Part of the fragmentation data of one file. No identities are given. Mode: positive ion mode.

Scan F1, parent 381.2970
m_z=97.1028 | height=164 / m_z=121.0636 | height=78 / m_z=158.9658 | height=260 / m_z=175.1052 | height=189 / m_z=205.0812 | height=330 / m_z=209.0788 | height=260 / m_z=225.1468 | height=288 / m_z=235.0851 | height=359 / m_z=245.1113 | height=52 / m_z=248.8603 | height=182 / m_z=297.1238 | height=80 / m_z=299.1440 | height=362 / m_z=349.1930 | height=389 / m_z=381.2987 | height=1000

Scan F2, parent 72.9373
m_z=41.0379 | height=123 / m_z=42.0340 | height=74 / m_z=43.0171 | height=28 / m_z=44.0500 | height=188 / m_z=44.9979 | height=34 / m_z=45.0340 | height=530 / m_z=46.0665 | height=21 / m_z=55.9347 | height=1000 / m_z=55.9617 | height=23 / m_z=57.0317 | height=22 / m_z=57.0522 | height=68 / m_z=72.9373 | height=783

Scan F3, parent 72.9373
m_z=41.0265 | height=166 / m_z=41.0371 | height=65 / m_z=42.0347 | height=127 / m_z=43.0170 | height=61 / m_z=44.0492 | height=200 / m_z=45.0344 | height=827 / m_z=45.0592 | height=48 / m_z=55.9346 | height=936 / m_z=70.0635 | height=40 / m_z=72.9369 | height=1000

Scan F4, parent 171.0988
m_z=52.9473 | height=193 / m_z=53.9474 | height=915 / m_z=56.9641 | height=219 / m_z=61.0470 | height=125 / m_z=81.0713 | height=1000 / m_z=81.1038 | height=67 / m_z=154.1208 | height=36

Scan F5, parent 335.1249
m_z=46.0668 | height=108 / m_z=117.9584 | height=133 / m_z=140.1062 | height=113 / m_z=185.1319 | height=29 / m_z=188.9156 | height=238 / m_z=193.0811 | height=175 / m_z=226.8917 | height=103 / m_z=256.8733 | height=38 / m_z=258.9912 | height=454 / m_z=259.0407 | height=28 / m_z=259.8475 | height=141 / m_z=303.1544 | height=21 / m_z=335.1256 | height=1000

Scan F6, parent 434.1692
m_z=85.1029 | height=29 / m_z=86.1057 | height=37 / m_z=90.9765 | height=36 / m_z=163.0584 | height=126 / m_z=173.8967 | height=24 / m_z=237.0796 | height=1000 / m_z=238.0772 | height=159 / m_z=281.0423 | height=33 / m_z=321.1378 | height=40 / m_z=370.8010 | height=23 / m_z=385.1175 | height=44

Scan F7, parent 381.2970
m_z=64.9773 | height=433 / m_z=71.0881 | height=36 / m_z=84.9580 | height=265 / m_z=90.9737 | height=204 / m_z=109.1037 | height=131 / m_z=226.9033 | height=268 / m_z=269.1910 | height=215 / m_z=308.2532 | height=160 / m_z=312.0590 | height=48 / m_z=313.2115 | height=295 / m_z=318.3214 | height=222 / m_z=336.2596 | height=270 / m_z=345.2735 | height=45 / m_z=381.2952 | height=1000

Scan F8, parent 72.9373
m_z=42.0344 | height=409 / m_z=43.0171 | height=53 / m_z=43.1791 | height=33 / m_z=44.0499 | height=918 / m_z=45.0342 | height=901 / m_z=45.0524 | height=328 / m_z=45.1036 | height=20 / m_z=46.0642 | height=132 / m_z=55.9345 | height=870 / m_z=56.0496 | height=113 / m_z=57.0561 | height=59 / m_z=57.3446 | height=46 / m_z=72.9369 | height=1000

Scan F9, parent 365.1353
m_z=90.9771 | height=278 / m_z=111.1147 | height=140 / m_z=167.0098 | height=92 / m_z=181.0815 | height=74 / m_z=203.0481 | height=107 / m_z=240.2358 | height=83 / m_z=243.0975 | height=261 / m_z=253.1392 | height=136 / m_z=291.1952 | height=115 / m_z=303.2280 | height=117 / m_z=307.2693 | height=186 / m_z=333.2022 | height=70 / m_z=337.2305 | height=83 / m_z=365.1351 | height=1000

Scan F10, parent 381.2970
m_z=55.0559 | height=309 / m_z=112.1208 | height=132 / m_z=121.0620 | height=182 / m_z=158.9603 | height=45 / m_z=177.9404 | height=394 / m_z=185.8943 | height=126 / m_z=246.1576 | height=398 / m_z=257.7145 | height=44 / m_z=263.1235 | height=153 / m_z=277.8229 | height=192 / m_z=289.0292 | height=376 / m_z=363.1685 | height=209 / m_z=363.2852 | height=48 / m_z=381.2958 | height=1000

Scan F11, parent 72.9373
m_z=41.0385 | height=200 / m_z=43.0007 | height=33 / m_z=43.0286 | height=45 / m_z=43.0376 | height=47 / m_z=44.0481 | height=92 / m_z=45.0326 | height=257 / m_z=46.0660 | height=62 / m_z=55.0537 | height=171 / m_z=55.9344 | height=386 / m_z=56.0488 | height=147 / m_z=57.0330 | height=138 / m_z=57.0572 | height=117 / m_z=57.9308 | height=41 / m_z=72.9370 | height=1000

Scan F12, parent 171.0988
m_z=43.0174 | height=422 / m_z=53.9495 | height=1000 / m_z=83.0864 | height=346 / m_z=88.0709 | height=169 / m_z=92.9648 | height=333 / m_z=93.9696 | height=189 / m_z=94.9777 | height=400 / m_z=96.9354 | height=648 / m_z=97.9367 | height=911 / m_z=97.9684 | height=80 / m_z=138.9599 | height=39 / m_z=140.9174 | height=614 / m_z=156.0224 | height=522

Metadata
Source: Homo sapiens
MS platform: 6545 Q-TOF LC/MS
Title: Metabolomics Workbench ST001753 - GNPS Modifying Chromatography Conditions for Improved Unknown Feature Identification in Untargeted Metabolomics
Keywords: GNPS
